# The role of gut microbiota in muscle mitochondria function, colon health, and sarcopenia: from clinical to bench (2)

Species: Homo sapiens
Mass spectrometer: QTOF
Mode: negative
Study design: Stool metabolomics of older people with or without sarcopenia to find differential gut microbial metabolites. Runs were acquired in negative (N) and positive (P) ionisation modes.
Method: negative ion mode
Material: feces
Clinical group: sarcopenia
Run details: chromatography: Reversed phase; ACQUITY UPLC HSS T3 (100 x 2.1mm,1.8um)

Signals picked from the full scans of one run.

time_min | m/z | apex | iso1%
4.28 | 378.119 | 1.1e3 | -
4.28 | 291.902 | 1.0e3 | -
4.28 | 149.009 | 8.9e2 | -
4.28 | 375.108 | 6.3e2 | -
4.28 | 477.961 | 3.9e2 | -
4.28 | 187.861 | 3.7e2 | -
4.28 | 177.845 | 2.9e2 | -
4.29 | 351.099 | 4.7e2 | -
4.29 | 359.123 | 4.2e2 | -
4.29 | 243.124 | 3.4e2 | -
4.30 | 385.168 | 9.4e2 | -
4.30 | 243.029 | 6.1e2 | -
4.30 | 497.181 | 4.7e2 | -
4.30 | 381.203 | 4.1e2 | -
4.30 | 197.903 | 3.2e2 | -
4.30 | 514.891 | 2.4e2 | -
4.30 | 361.092 | 5.5e2 | -
4.30 | 237.124 | 5.0e2 | -
4.31 | 521.206 | 2.9e2 | -
4.32 | 153.019 | 8.0e2 | -
4.33 | 303.087 | 6.7e2 | -
4.33 | 1036.992 | 2.8e2 | -
4.33 | 981.016 | 2.6e2 | -
4.34 | 246.075 | 1.0e3 | -
4.34 | 293.102 | 9.0e2 | -
4.34 | 120.075 | 6.9e2 | -
4.34 | 113.098 | 4.4e2 | -
4.34 | 420.018 | 3.4e2 | -
4.35 | 164.066 | 6.9e2 | -
4.35 | 411.110 | 4.1e2 | -
4.35 | 173.118 | 2.7e2 | -
4.35 | 327.086 | 3.7e2 | -
4.36 | 307.166 | 1.1e3 | -
4.36 | 241.014 | 4.4e2 | -
4.36 | 141.017 | 3.8e2 | -
4.36 | 311.197 | 3.8e2 | -
4.36 | 507.256 | 2.9e2 | -
4.37 | 594.257 | 4.6e2 | -
4.37 | 371.076 | 3.7e2 | -
4.37 | 222.829 | 3.5e2 | -
4.38 | 259.145 | 8.2e2 | -
4.38 | 303.135 | 7.6e2 | -
4.38 | 210.113 | 5.4e2 | -
4.38 | 393.893 | 3.5e2 | -
4.39 | 255.124 | 5.7e2 | -
4.39 | 371.136 | 4.8e2 | -
4.39 | 231.052 | 4.4e2 | -
4.39 | 579.149 | 3.5e2 | -
4.40 | 491.227 | 5.6e2 | -
4.40 | 439.831 | 1.2e3 | -
4.40 | 441.828 | 1.2e3 | -
4.40 | 649.286 | 7.0e2 | -
4.40 | 232.984 | 5.6e2 | -
4.40 | 611.151 | 4.5e2 | -
4.40 | 347.113 | 3.4e2 | -
4.40 | 466.291 | 3.2e2 | -
4.41 | 209.080 | 8.1e2 | -
4.41 | 349.936 | 7.7e2 | -
4.41 | 381.201 | 6.9e2 | -
4.41 | 313.959 | 6.1e2 | -
4.41 | 227.129 | 5.4e2 | -
4.41 | 248.979 | 5.3e2 | -
4.41 | 271.060 | 4.7e2 | -
4.41 | 288.040 | 4.0e2 | -
4.41 | 443.825 | 3.9e2 | -
4.41 | 345.153 | 3.5e2 | -
4.41 | 983.988 | 2.8e2 | -
4.42 | 311.961 | 1.2e3 | -
4.42 | 429.122 | 1.1e3 | -
4.42 | 347.937 | 7.6e2 | -
4.42 | 391.141 | 3.7e2 | -
4.42 | 285.170 | 3.5e2 | -
4.43 | 420.019 | 1.0e3 | -
4.43 | 455.996 | 9.6e2 | -
4.43 | 457.995 | 7.9e2 | -
4.43 | 422.016 | 6.9e2 | -
4.43 | 173.082 | 4.6e2 | -
4.44 | 491.995 | 9.2e2 | 32
4.44 | 669.336 | 6.5e2 | -
4.44 | 281.102 | 5.9e2 | -
4.44 | 393.122 | 5.4e2 | -
4.44 | 445.148 | 3.7e2 | -
4.44 | 409.148 | 3.3e2 | -
4.45 | 136.077 | 1.4e3 | -
4.45 | 241.123 | 1.1e3 | -
4.45 | 456.017 | 8.0e2 | -
4.45 | 482.286 | 5.8e2 | -
4.45 | 498.016 | 4.5e2 | -
4.45 | 981.016 | 2.8e2 | -
4.45 | 400.171 | 1.0e3 | -
4.45 | 392.098 | 9.0e2 | -
4.45 | 500.014 | 5.9e2 | -
4.45 | 359.077 | 4.6e2 | -
4.45 | 412.173 | 3.6e2 | -
4.45 | 427.070 | 3.4e2 | -
4.45 | 333.108 | 3.3e2 | -
4.46 | 126.061 | 9.9e2 | -
4.46 | 333.181 | 4.9e2 | -
4.46 | 449.159 | 4.7e2 | -
4.47 | 257.166 | 1.0e3 | -
